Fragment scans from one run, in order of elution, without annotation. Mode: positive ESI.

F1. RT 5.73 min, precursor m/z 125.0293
83.059 = 11
84.958 = 100
125.025 = 10

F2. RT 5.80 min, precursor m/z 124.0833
83.061 = 9
84.962 = 8
116.970 = 5
124.087 = 100

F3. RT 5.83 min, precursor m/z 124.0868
84.055 = 3
124.087 = 100

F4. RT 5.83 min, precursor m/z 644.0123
84.080 = 9
172.034 = 8
243.035 = 18
257.024 = 10
317.059 = 11
331.231 = 8
369.065 = 11
421.266 = 10
443.880 = 11
545.302 = 8
565.050 = 9
622.027 = 11
641.398 = 8
644.014 = 100

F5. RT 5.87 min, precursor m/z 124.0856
82.059 = 3
95.954 = 2
109.936 = 3
124.087 = 100

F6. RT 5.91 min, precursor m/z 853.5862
193.002 = 5
286.997 = 9
337.115 = 5
347.936 = 6
463.036 = 6
491.145 = 6
571.023 = 7
585.845 = 6
611.130 = 6
634.999 = 5
662.821 = 5
752.780 = 6
850.496 = 7
853.591 = 100

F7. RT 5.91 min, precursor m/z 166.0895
84.958 = 23
85.040 = 14
102.967 = 12
124.088 = 100
125.068 = 17
126.064 = 15
138.065 = 11
149.067 = 14

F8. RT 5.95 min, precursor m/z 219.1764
90.981 = 8
105.035 = 6
136.924 = 5
159.009 = 5
163.083 = 5
163.106 = 6
164.117 = 5
188.121 = 7
193.985 = 5
203.135 = 21
208.952 = 7
219.178 = 100

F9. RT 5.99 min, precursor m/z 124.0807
83.058 = 100
96.061 = 58
107.059 = 50

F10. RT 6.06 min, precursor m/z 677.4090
87.031 = 10
143.123 = 10
174.061 = 9
184.072 = 34
226.134 = 10
287.130 = 10
343.221 = 10
365.142 = 14
398.977 = 10
506.258 = 9
536.537 = 13
538.524 = 19
656.014 = 10
677.407 = 100

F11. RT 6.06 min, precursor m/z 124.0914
113.963 = 100

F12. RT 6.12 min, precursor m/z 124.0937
83.058 = 84
84.043 = 100
84.960 = 64
88.904 = 88
122.096 = 76

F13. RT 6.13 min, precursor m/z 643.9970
116.990 = 68
155.008 = 58
168.064 = 66
225.017 = 68
226.924 = 74
263.047 = 87
281.039 = 66
314.288 = 74
317.060 = 100
517.223 = 63
519.808 = 68
525.458 = 63
545.966 = 68
564.855 = 82

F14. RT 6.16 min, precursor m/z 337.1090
81.067 = 3
109.107 = 4
125.120 = 5
180.133 = 3
200.044 = 3
202.983 = 4
226.003 = 4
231.044 = 4
232.094 = 4
251.936 = 4
254.119 = 3
279.126 = 3
335.179 = 4
337.105 = 100

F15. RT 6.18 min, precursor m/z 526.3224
88.037 = 9
89.055 = 12
130.083 = 8
155.011 = 12
171.105 = 8
184.075 = 8
262.232 = 11
339.289 = 15
341.305 = 100
342.305 = 14
354.303 = 14
369.105 = 11
421.268 = 25
422.269 = 9

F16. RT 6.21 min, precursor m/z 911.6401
123.118 = 10
173.019 = 7
255.022 = 9
305.957 = 7
355.855 = 13
364.899 = 9
539.822 = 9
571.296 = 9
667.260 = 12
735.759 = 11
751.027 = 7
832.157 = 11
909.486 = 10
911.630 = 100

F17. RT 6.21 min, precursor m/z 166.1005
81.041 = 5
84.046 = 9
84.956 = 8
102.971 = 9
123.043 = 8
124.089 = 58
125.983 = 6
147.091 = 7
149.051 = 6
150.068 = 7
163.004 = 5
166.097 = 100

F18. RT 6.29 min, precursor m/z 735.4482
111.117 = 6
171.053 = 8
184.039 = 9
184.072 = 15
218.867 = 8
298.912 = 7
308.275 = 6
343.187 = 6
351.048 = 9
358.838 = 6
423.266 = 9
731.517 = 6
732.501 = 6
735.450 = 100

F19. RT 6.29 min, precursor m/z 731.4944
87.041 = 100
168.035 = 26
184.075 = 55
198.079 = 27
203.158 = 35
295.189 = 26
412.829 = 32
499.230 = 26
545.323 = 31
608.107 = 26
642.352 = 30
643.451 = 52
690.029 = 27
694.519 = 29

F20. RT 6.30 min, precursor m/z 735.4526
87.044 = 6
151.152 = 5
184.072 = 24
259.088 = 5
291.003 = 5
337.103 = 5
343.179 = 5
344.902 = 6
529.858 = 6
585.346 = 5
631.392 = 6
682.946 = 6
733.529 = 5
735.452 = 100

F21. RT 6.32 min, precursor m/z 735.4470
86.096 = 10
184.077 = 27
235.091 = 7
388.216 = 7
428.888 = 11
464.297 = 7
528.021 = 10
533.021 = 8
569.834 = 7
591.321 = 8
631.416 = 10
652.045 = 11
693.006 = 11
735.446 = 100

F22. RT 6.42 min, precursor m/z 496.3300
88.038 = 11
99.079 = 8
101.070 = 10
114.084 = 8
206.140 = 10
290.159 = 8
291.217 = 8
296.911 = 9
311.264 = 8
313.274 = 18
410.848 = 8
448.186 = 8
452.147 = 12
496.331 = 100

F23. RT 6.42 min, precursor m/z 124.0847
84.043 = 2
115.968 = 2
124.087 = 100

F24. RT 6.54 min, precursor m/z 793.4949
87.041 = 8
160.978 = 5
184.079 = 23
198.974 = 6
256.165 = 5
294.926 = 7
323.228 = 7
648.303 = 6
747.469 = 6
747.509 = 11
748.496 = 13
789.484 = 6
791.606 = 6
793.488 = 100

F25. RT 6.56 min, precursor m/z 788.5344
87.042 = 12
142.944 = 6
150.016 = 9
183.105 = 7
184.074 = 100
185.072 = 7
195.005 = 8
235.147 = 8
380.072 = 7
457.077 = 8
593.249 = 7
650.979 = 12
779.790 = 7
788.525 = 32

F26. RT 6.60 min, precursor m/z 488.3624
132.086 = 14
192.095 = 16
237.016 = 12
259.115 = 15
313.270 = 23
314.275 = 26
331.071 = 14
341.727 = 12
346.007 = 12
402.936 = 12
412.656 = 13
473.040 = 11
485.209 = 12
488.368 = 100

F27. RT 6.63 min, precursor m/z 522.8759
88.028 = 60
106.050 = 90
117.088 = 100
157.108 = 42
175.135 = 65
186.123 = 47
215.143 = 35
233.177 = 51
339.290 = 42
341.309 = 77
342.319 = 46
365.279 = 38
467.265 = 36
521.281 = 54

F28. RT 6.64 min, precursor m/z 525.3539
77.058 = 14
88.039 = 37
106.048 = 42
117.089 = 14
339.296 = 18
341.304 = 100
342.317 = 21
421.275 = 39
436.935 = 17
508.303 = 29
509.403 = 15
512.030 = 13
522.383 = 13
525.355 = 84

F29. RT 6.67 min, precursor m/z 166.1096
84.041 = 6
124.087 = 100
143.998 = 7
148.087 = 5

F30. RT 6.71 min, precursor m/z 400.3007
85.025 = 100
151.095 = 97
176.984 = 66
178.033 = 78
181.083 = 63
212.919 = 100
246.918 = 69
261.119 = 63
287.216 = 66
298.936 = 63
343.011 = 72
364.954 = 78
381.041 = 78
395.978 = 75

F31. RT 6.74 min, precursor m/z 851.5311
88.048 = 8
191.017 = 8
198.086 = 8
342.205 = 8
546.230 = 9
567.983 = 9
702.062 = 8
706.326 = 8
747.492 = 10
805.534 = 19
806.529 = 11
847.574 = 14
849.564 = 12
851.534 = 100

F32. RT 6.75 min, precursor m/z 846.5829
87.043 = 65
145.083 = 13
184.076 = 28
203.127 = 23
222.068 = 20
275.090 = 16
312.863 = 14
615.096 = 14
805.348 = 23
805.529 = 17
843.570 = 16
844.543 = 20
844.844 = 16
846.578 = 100

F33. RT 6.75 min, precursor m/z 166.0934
108.046 = 16
124.088 = 100
125.083 = 8

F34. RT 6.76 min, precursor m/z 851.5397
168.080 = 6
368.960 = 9
454.866 = 7
670.614 = 6
744.418 = 7
747.487 = 9
783.314 = 6
803.562 = 6
805.526 = 15
839.228 = 6
847.588 = 14
848.545 = 9
848.576 = 11
851.536 = 100

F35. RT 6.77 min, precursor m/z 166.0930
82.025 = 5
124.087 = 100
125.083 = 21
138.100 = 6
143.999 = 9
148.087 = 5
162.008 = 5
164.070 = 4

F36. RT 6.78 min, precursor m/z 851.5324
87.040 = 7
88.048 = 7
126.057 = 7
135.001 = 6
136.079 = 7
283.012 = 17
399.307 = 10
555.986 = 6
733.993 = 7
805.408 = 8
805.539 = 9
848.566 = 14
849.572 = 10
851.531 = 100

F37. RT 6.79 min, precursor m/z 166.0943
80.944 = 5
82.027 = 10
84.959 = 5
124.086 = 100
149.105 = 7
150.071 = 10

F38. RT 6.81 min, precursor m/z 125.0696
83.061 = 64
84.043 = 100
84.960 = 43
97.076 = 61
98.075 = 86

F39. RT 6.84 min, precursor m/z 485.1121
89.059 = 7
119.085 = 6
183.025 = 6
190.030 = 8
207.912 = 7
230.242 = 7
271.271 = 7
281.012 = 6
315.246 = 7
379.228 = 7
467.353 = 7
482.426 = 8
483.257 = 7
485.116 = 100

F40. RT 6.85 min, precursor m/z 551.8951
110.941 = 73
117.089 = 98
118.091 = 63
161.090 = 61
177.145 = 49
182.828 = 53
186.125 = 57
194.939 = 59
215.145 = 100
261.175 = 51
291.222 = 53
349.237 = 49
378.278 = 65
436.873 = 63

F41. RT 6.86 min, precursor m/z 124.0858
83.059 = 1
84.045 = 1
84.959 = 1
124.087 = 100

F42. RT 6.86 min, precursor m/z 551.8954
117.093 = 100
175.128 = 23
195.968 = 31
220.957 = 27
231.090 = 37
232.103 = 27
233.163 = 23
249.118 = 21
251.190 = 32
296.093 = 21
425.223 = 30
430.282 = 23
496.707 = 35
543.770 = 27

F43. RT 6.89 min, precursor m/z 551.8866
101.060 = 55
117.092 = 100
128.027 = 50
186.108 = 57
270.709 = 50
273.187 = 53
295.959 = 50
302.202 = 53
371.213 = 52
428.054 = 50
462.026 = 45
477.288 = 50
509.414 = 52
543.367 = 50

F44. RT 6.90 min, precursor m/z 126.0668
85.047 = 8
126.066 = 100

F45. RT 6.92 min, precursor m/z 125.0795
83.057 = 26
84.044 = 18
84.063 = 9
97.076 = 9
125.082 = 100

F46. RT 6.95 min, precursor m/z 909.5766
87.043 = 9
208.984 = 6
408.945 = 5
409.214 = 6
702.891 = 5
726.574 = 5
736.843 = 5
750.977 = 5
776.982 = 6
819.383 = 6
863.558 = 10
864.572 = 8
905.626 = 12
909.579 = 100

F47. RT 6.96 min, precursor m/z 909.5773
109.026 = 5
226.118 = 7
275.950 = 5
283.022 = 7
378.346 = 7
534.024 = 5
649.438 = 6
660.154 = 5
764.316 = 6
863.521 = 8
863.561 = 10
864.578 = 11
905.621 = 9
909.575 = 100

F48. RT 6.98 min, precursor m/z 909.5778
195.976 = 13
245.114 = 10
317.072 = 11
357.181 = 10
383.244 = 11
491.891 = 10
506.919 = 12
532.906 = 10
558.889 = 11
635.357 = 10
863.561 = 20
905.625 = 22
906.621 = 22
909.569 = 100

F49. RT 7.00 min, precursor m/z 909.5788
155.011 = 9
163.003 = 10
169.038 = 15
186.907 = 10
238.064 = 10
283.021 = 13
317.061 = 20
477.203 = 10
522.911 = 10
747.501 = 13
863.567 = 11
889.556 = 9
905.615 = 19
909.590 = 100

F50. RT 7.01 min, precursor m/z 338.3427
83.086 = 22
97.102 = 27
109.105 = 23
120.100 = 22
184.071 = 23
184.168 = 25
240.228 = 25
251.133 = 25
271.842 = 25
314.105 = 24
321.310 = 26
322.233 = 23
327.037 = 25
338.341 = 100

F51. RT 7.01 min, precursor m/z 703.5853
86.091 = 5
125.001 = 6
134.997 = 7
184.072 = 100
185.079 = 4
338.928 = 4
345.337 = 5
351.136 = 4
521.511 = 5
533.363 = 4
537.533 = 4
644.001 = 4
646.517 = 5
703.576 = 26

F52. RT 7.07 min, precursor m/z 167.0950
84.959 = 24
84.990 = 8
85.039 = 7
107.058 = 7
108.010 = 6
123.083 = 8
124.088 = 100
125.090 = 21
143.995 = 6
148.063 = 6
149.076 = 9
150.066 = 6
151.010 = 6
151.984 = 6

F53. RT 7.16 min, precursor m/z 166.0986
81.039 = 6
84.958 = 5
95.056 = 5
124.067 = 10
124.088 = 83
125.073 = 15
125.110 = 4
126.109 = 6
148.080 = 6
162.007 = 6
166.098 = 100

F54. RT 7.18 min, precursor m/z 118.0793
118.052 = 5
118.086 = 100
118.124 = 12

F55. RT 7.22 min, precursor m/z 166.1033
83.063 = 11
84.044 = 6
84.960 = 6
85.038 = 8
123.090 = 10
124.051 = 9
124.086 = 100
125.073 = 16
125.082 = 19
148.087 = 13
149.082 = 6

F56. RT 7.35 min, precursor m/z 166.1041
80.952 = 5
84.041 = 6
122.083 = 5
123.068 = 6
123.093 = 10
124.086 = 100
125.090 = 5
143.993 = 4
147.957 = 6
148.089 = 5

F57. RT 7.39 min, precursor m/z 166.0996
80.948 = 3
83.020 = 4
85.040 = 2
107.061 = 3
121.964 = 3
124.087 = 51
125.067 = 6
125.086 = 7
148.086 = 5
149.079 = 8
166.097 = 100

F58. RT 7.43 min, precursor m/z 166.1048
81.040 = 7
83.058 = 6
121.078 = 12
124.048 = 5
124.063 = 4
124.088 = 100
125.091 = 7
148.086 = 17
150.050 = 6
151.095 = 5

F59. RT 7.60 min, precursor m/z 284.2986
80.936 = 5
88.037 = 6
88.078 = 11
97.065 = 8
125.094 = 7
133.077 = 8
145.142 = 5
194.085 = 6
205.158 = 9
216.915 = 6
228.896 = 5
265.257 = 5
268.158 = 6
284.298 = 100

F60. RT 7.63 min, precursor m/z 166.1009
81.039 = 4
83.059 = 7
124.062 = 5
124.087 = 73
125.085 = 30
127.052 = 4
136.088 = 5
148.089 = 7
166.098 = 100

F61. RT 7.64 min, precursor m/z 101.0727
100.076 = 4
100.112 = 17
101.070 = 100
101.117 = 8

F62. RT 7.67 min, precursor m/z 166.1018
81.046 = 5
83.060 = 5
124.008 = 5
124.057 = 9
124.087 = 82
125.073 = 12
126.074 = 4
148.087 = 7
166.098 = 100

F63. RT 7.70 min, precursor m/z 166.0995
82.026 = 6
83.061 = 3
124.087 = 63
125.074 = 15
148.082 = 5
149.081 = 6
150.087 = 4
151.009 = 6
166.100 = 100

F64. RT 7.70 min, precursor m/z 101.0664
83.083 = 100
90.004 = 49
98.005 = 53

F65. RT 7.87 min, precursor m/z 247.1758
108.064 = 5
124.059 = 7
124.087 = 100
125.087 = 5
160.979 = 8
181.984 = 7
189.113 = 5
193.075 = 5
206.146 = 10

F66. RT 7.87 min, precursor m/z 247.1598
124.038 = 9
124.086 = 100
125.029 = 8
152.043 = 8
169.085 = 6
171.004 = 9
171.116 = 11
178.096 = 8
199.990 = 8
205.099 = 7
245.148 = 6

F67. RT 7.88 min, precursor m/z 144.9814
85.039 = 5
104.043 = 18
121.967 = 100
126.060 = 5
127.042 = 8
129.031 = 11
130.026 = 9
131.962 = 11
144.985 = 30

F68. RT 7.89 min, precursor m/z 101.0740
83.085 = 17
101.071 = 100

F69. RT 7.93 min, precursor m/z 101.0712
98.006 = 7
101.070 = 100

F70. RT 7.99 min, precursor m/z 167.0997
82.028 = 5
84.025 = 5
86.061 = 5
95.060 = 4
108.053 = 5
124.057 = 5
124.087 = 100
125.087 = 6
138.106 = 5
150.063 = 5
151.099 = 6
167.100 = 27

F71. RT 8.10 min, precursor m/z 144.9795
85.040 = 9
87.057 = 6
102.068 = 11
104.046 = 19
116.972 = 4
117.866 = 4
121.947 = 7
121.967 = 100
131.963 = 13
144.982 = 41

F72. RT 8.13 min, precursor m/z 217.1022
90.964 = 7
90.977 = 27
135.922 = 5
136.088 = 8
149.090 = 11
217.106 = 100

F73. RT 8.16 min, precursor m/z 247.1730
80.947 = 5
107.963 = 6
124.088 = 100
125.072 = 11
125.090 = 11
147.017 = 6
148.084 = 6
184.089 = 4
184.896 = 6
189.119 = 5
190.124 = 5
219.129 = 4
240.875 = 6
247.171 = 7

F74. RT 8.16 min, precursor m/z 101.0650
89.005 = 100

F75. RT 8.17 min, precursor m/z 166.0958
81.043 = 6
83.063 = 7
84.068 = 3
120.083 = 4
124.088 = 83
125.084 = 5
148.091 = 19
166.098 = 100

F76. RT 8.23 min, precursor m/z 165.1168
84.057 = 4
96.023 = 5
109.077 = 5
124.088 = 100
125.076 = 13
148.069 = 6
148.088 = 7
150.056 = 6

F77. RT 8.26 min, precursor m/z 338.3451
97.098 = 12
111.116 = 11
125.099 = 8
139.107 = 8
149.138 = 9
152.003 = 8
167.012 = 8
197.989 = 9
212.200 = 8
213.119 = 9
251.132 = 12
321.326 = 14
322.319 = 17
338.345 = 100

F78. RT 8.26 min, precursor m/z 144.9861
85.039 = 8
104.045 = 16
121.968 = 100
123.964 = 8
131.973 = 6

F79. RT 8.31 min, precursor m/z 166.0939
81.044 = 11
84.044 = 10
85.024 = 5
124.088 = 100
125.089 = 30
139.086 = 5
148.089 = 16
150.072 = 4

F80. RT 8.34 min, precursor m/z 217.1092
80.946 = 21
82.945 = 7
118.089 = 12
153.945 = 6
173.105 = 8
202.108 = 5
217.108 = 100

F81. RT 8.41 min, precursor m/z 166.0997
81.041 = 3
81.097 = 2
84.043 = 3
108.007 = 3
124.089 = 56
125.071 = 12
148.088 = 3
149.075 = 3
166.101 = 100

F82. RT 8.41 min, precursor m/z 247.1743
80.950 = 5
83.063 = 5
107.063 = 4
124.087 = 100
125.093 = 10
136.089 = 4
165.114 = 12
166.120 = 5
174.048 = 5
187.894 = 4
189.118 = 5
206.130 = 6
207.091 = 4

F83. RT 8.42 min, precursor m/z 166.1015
83.059 = 3
124.063 = 2
124.089 = 60
125.085 = 8
148.090 = 6
149.082 = 6
166.100 = 100

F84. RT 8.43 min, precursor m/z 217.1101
80.949 = 6
90.976 = 13
132.083 = 7
135.092 = 6
158.070 = 5
173.072 = 5
177.982 = 5
200.031 = 5
201.088 = 7
201.118 = 6
201.143 = 5
217.110 = 100

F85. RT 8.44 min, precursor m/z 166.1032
83.059 = 2
106.953 = 3
107.060 = 5
124.053 = 3
124.088 = 42
125.078 = 7
148.054 = 3
148.088 = 7
149.111 = 2
166.101 = 100

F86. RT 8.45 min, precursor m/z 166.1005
84.044 = 4
107.064 = 4
124.088 = 87
125.069 = 8
125.092 = 9
148.090 = 17
166.101 = 100

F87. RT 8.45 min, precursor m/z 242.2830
85.098 = 8
106.957 = 10
117.063 = 8
124.101 = 11
126.032 = 7
152.067 = 7
174.074 = 5
186.111 = 10
213.986 = 9
242.287 = 100

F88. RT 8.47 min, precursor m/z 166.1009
124.088 = 100
125.072 = 8
166.100 = 97

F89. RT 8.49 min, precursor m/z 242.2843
108.960 = 46
146.073 = 48
149.069 = 46
152.967 = 69
160.096 = 73
162.104 = 33
177.119 = 50
184.887 = 100
186.218 = 50
188.138 = 60
195.963 = 46
203.119 = 33
214.109 = 46
226.176 = 73

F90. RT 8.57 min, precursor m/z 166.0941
107.059 = 5
124.087 = 93
125.071 = 13
125.093 = 5
148.076 = 4
166.098 = 100

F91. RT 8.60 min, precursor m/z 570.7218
75.040 = 8
81.035 = 9
117.091 = 22
190.019 = 9
215.150 = 18
244.169 = 15
267.178 = 13
286.835 = 10
342.153 = 11
429.291 = 9
437.234 = 9
567.171 = 8
568.356 = 9
570.721 = 100

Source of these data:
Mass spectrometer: impact
Study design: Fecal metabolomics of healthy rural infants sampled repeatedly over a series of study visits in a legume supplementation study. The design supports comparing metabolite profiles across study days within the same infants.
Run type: blank
Method: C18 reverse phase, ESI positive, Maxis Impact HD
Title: Malawi Legume Study
